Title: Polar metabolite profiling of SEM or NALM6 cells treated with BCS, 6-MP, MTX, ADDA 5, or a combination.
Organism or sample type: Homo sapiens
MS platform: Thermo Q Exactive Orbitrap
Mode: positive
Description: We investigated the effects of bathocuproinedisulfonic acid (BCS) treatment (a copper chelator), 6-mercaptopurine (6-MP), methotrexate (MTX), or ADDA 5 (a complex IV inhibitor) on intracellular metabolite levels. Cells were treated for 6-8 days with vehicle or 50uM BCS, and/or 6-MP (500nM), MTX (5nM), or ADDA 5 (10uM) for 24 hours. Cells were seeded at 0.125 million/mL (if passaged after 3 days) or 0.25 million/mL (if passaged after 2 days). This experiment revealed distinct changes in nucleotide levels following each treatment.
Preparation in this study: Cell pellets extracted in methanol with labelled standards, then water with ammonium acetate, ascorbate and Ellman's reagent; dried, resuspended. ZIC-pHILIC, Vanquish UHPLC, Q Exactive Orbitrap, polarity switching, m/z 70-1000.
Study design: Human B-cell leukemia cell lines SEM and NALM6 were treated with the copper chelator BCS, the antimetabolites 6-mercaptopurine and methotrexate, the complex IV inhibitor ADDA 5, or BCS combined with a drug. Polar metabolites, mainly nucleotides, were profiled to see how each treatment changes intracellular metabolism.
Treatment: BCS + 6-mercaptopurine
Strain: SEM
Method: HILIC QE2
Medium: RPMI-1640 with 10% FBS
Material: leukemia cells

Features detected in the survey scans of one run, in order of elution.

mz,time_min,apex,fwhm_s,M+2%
782.567,3.28,9.8e5,7,-
703.573,3.28,9.3e5,12,-
325.102,3.28,8.9e5,6,-
808.584,3.28,8.5e5,6,-
796.619,3.28,8.2e5,12,-
734.568,3.28,8.2e5,6,-
746.604,3.28,8.2e5,6,-
232.081,3.28,8.0e5,10,-
171.113,3.28,7.4e5,18,-
768.551,3.28,7.3e5,12,-
746.567,3.28,6.8e5,6,-
768.587,3.28,6.7e5,7,-
280.136,3.28,6.7e5,6,-
794.604,3.28,6.6e5,9,-
420.331,3.28,6.4e5,6,-
547.059,3.28,6.2e5,12,-
296.131,3.28,5.3e5,6,-
190.097,3.28,5.2e5,6,-
156.066,3.28,4.8e5,16,-
311.073,3.28,4.7e5,6,-
327.118,3.28,4.5e5,6,-
276.195,3.28,4.4e5,7,-
784.582,3.28,4.3e5,10,-
663.453,3.28,3.8e5,10,-
460.203,3.28,3.7e5,12,-
297.107,3.28,3.7e5,7,-
718.573,3.28,3.5e5,16,-
266.113,3.28,3.5e5,13,-
774.598,3.28,3.1e5,16,-
84.509,3.28,3.1e5,10,-
154.990,3.28,3.0e5,6,-
324.064,3.28,2.7e5,9,-
316.066,3.28,2.7e5,30,-
157.170,3.28,2.4e5,29,-
311.087,3.28,2.4e5,27,-
133.079,3.28,2.4e5,163,-
257.113,3.28,2.3e5,19,-
196.108,3.28,2.3e5,30,-
140.071,3.28,2.2e5,10,-
352.320,3.28,2.1e5,13,-
147.079,3.28,1.9e5,9,-
160.087,3.28,1.6e5,18,-
254.113,3.28,1.6e5,15,-
184.084,3.28,1.5e5,16,-
130.159,3.28,1.5e5,16,-
76.039,3.30,1.4e6,9,-
72.068,3.30,5.5e5,12,-
96.068,3.30,5.5e5,12,-
99.068,3.30,4.3e5,9,-
82.048,3.30,2.5e5,34,-
303.070,3.30,2.2e5,9,-
109.063,3.30,1.9e5,47,-
244.081,3.30,1.7e5,15,-
498.879,3.30,1.4e5,9,-
176.106,3.33,1.8e5,24,-
82.065,3.33,1.5e5,28,-
119.086,3.35,6.1e5,228,-
116.082,3.35,5.0e5,28,-
154.117,3.35,2.0e5,94,-
174.090,3.35,1.7e5,35,-
127.039,3.37,1.8e6,13,-
139.087,3.37,1.1e6,13,-
120.068,3.37,5.6e5,21,-
185.083,3.37,3.9e5,16,-
150.128,3.37,1.8e5,13,-
159.067,3.37,1.8e5,13,-
284.124,3.37,1.7e5,41,-
207.088,3.37,1.6e5,7,-
186.089,3.40,3.4e5,19,-
329.097,3.40,3.2e5,29,-
269.113,3.40,2.2e5,38,-
216.124,3.40,1.5e5,18,-
289.091,3.42,6.7e5,9,-
207.074,3.42,5.6e5,13,-
343.129,3.42,3.3e5,6,-
232.119,3.42,1.8e5,10,-
126.086,3.42,1.7e5,19,-
163.133,3.42,1.5e5,34,-
193.078,3.45,4.3e5,18,-
135.080,3.45,2.6e5,61,-
218.103,3.45,2.2e5,34,-
289.065,3.45,1.8e5,12,-
302.106,3.45,1.7e5,19,-
200.103,3.45,1.6e5,28,-
138.103,3.47,1.7e6,232,-
172.072,3.47,4.7e5,34,-
111.079,3.47,4.1e5,38,-
200.093,3.47,2.4e5,98,-
199.083,3.47,2.2e5,35,-
173.082,3.47,2.2e5,32,-
124.100,3.47,2.0e5,65,-
102.091,3.47,1.5e5,69,-
99.079,3.50,1.8e6,4,-
101.035,3.50,1.8e6,7,-
100.063,3.50,1.7e6,6,-
115.050,3.50,1.7e6,7,-
124.083,3.50,1.6e6,23,-
76.039,3.50,1.5e6,7,-
107.060,3.50,1.5e6,7,-
112.051,3.50,1.4e6,9,-
